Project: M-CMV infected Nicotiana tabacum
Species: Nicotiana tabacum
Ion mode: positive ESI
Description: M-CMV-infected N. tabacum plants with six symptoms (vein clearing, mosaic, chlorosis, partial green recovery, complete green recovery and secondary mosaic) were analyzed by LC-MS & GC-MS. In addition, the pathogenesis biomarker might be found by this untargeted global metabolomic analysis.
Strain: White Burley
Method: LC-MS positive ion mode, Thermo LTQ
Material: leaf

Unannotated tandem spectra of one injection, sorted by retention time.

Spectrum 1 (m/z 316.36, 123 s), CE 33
216.03; 999
176.08; 122
217.20; 96
260.08; 50
158.90; 34
184.15; 32

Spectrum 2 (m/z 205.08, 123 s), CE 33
187.17; 999
186.14; 520
169.92; 317
169.09; 111
148.94; 71
188.05; 66

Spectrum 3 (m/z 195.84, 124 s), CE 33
163.99; 999
163.26; 179
177.98; 64
177.06; 61
181.70; 55
179.09; 36

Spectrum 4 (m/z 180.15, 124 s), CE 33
163.09; 999
134.02; 775
132.93; 670
135.05; 153
162.11; 136
132.00; 132
161.01; 84
147.94; 47
147.01; 32
145.03; 27

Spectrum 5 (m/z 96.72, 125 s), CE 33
96.88; 999
95.91; 727

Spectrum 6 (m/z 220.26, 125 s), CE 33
202.11; 999
89.84; 343
183.98; 232
203.17; 51
173.99; 33
116.05; 28

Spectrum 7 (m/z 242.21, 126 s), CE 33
224.10; 999
153.04; 440
111.98; 374
225.13; 123
223.23; 62
171.11; 27
154.00; 26

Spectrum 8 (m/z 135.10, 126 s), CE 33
88.94; 999
135.01; 263
107.01; 31

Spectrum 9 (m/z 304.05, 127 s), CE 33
287.01; 999
286.29; 268
199.17; 223
285.08; 35
271.26; 23
111.04; 22

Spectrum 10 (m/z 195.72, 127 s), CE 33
164.00; 999
163.18; 197
181.58; 67
177.94; 60
177.04; 51
179.03; 23

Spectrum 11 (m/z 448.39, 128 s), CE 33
259.15; 999
301.23; 774
430.36; 637
406.24; 542
284.24; 408
319.31; 393
302.12; 309
431.39; 284
260.21; 140
407.30; 108

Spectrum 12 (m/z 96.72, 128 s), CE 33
96.78; 999
68.89; 3
68.05; 1

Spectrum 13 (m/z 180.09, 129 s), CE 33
163.06; 999
133.02; 664
134.07; 638
120.89; 236
138.02; 199
132.03; 138
135.05; 129
161.92; 110
160.91; 74
148.00; 50

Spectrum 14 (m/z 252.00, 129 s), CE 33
234.91; 999
166.07; 84
234.27; 74
202.15; 73
207.18; 59
233.07; 59
138.99; 49
104.81; 30
224.15; 28
120.03; 23

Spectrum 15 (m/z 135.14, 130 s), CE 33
89.00; 999
135.12; 265
106.82; 30
117.01; 20

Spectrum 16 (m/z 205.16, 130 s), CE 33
187.04; 999
186.15; 504
170.15; 319
148.86; 106
169.26; 72
188.08; 59
174.14; 26

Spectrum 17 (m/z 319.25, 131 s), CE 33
277.23; 999
284.20; 484
302.13; 417
301.17; 186
278.28; 157
303.10; 77
285.22; 75

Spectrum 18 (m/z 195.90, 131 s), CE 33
163.79; 999
178.02; 49
181.78; 46
177.03; 40
178.99; 20

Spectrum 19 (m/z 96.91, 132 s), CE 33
96.79; 999
55.05; 7
79.05; 1

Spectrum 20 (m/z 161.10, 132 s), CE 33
143.98; 999

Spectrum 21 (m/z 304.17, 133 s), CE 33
287.07; 999
286.37; 257
199.16; 206
285.25; 42
110.94; 21

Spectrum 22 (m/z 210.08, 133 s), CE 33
192.20; 999
193.11; 459
191.29; 351
177.94; 25

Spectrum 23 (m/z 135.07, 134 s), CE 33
88.93; 999
134.99; 315
107.02; 24
116.96; 20

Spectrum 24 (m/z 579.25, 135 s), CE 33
561.17; 999
190.11; 848
352.04; 587
210.14; 522
173.97; 300
560.36; 199
192.11; 168
351.29; 132
172.08; 108
193.19; 61

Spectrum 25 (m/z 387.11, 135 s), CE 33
352.09; 999
190.10; 488
351.45; 351
174.04; 271
369.41; 55
370.07; 42
350.09; 21

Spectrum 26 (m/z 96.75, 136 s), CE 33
96.95; 999
95.93; 726

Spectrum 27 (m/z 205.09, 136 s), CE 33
188.00; 999
187.03; 68
186.12; 44
170.16; 23

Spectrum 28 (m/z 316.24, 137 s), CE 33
101.88; 999
122.97; 275
184.17; 69
255.18; 47
103.04; 36
115.01; 33
128.00; 32

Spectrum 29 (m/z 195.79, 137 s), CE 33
164.01; 999
163.19; 177
181.86; 51
177.07; 49
178.04; 45
179.03; 23

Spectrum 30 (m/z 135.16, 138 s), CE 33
88.89; 999
135.09; 269
106.95; 27
117.02; 25
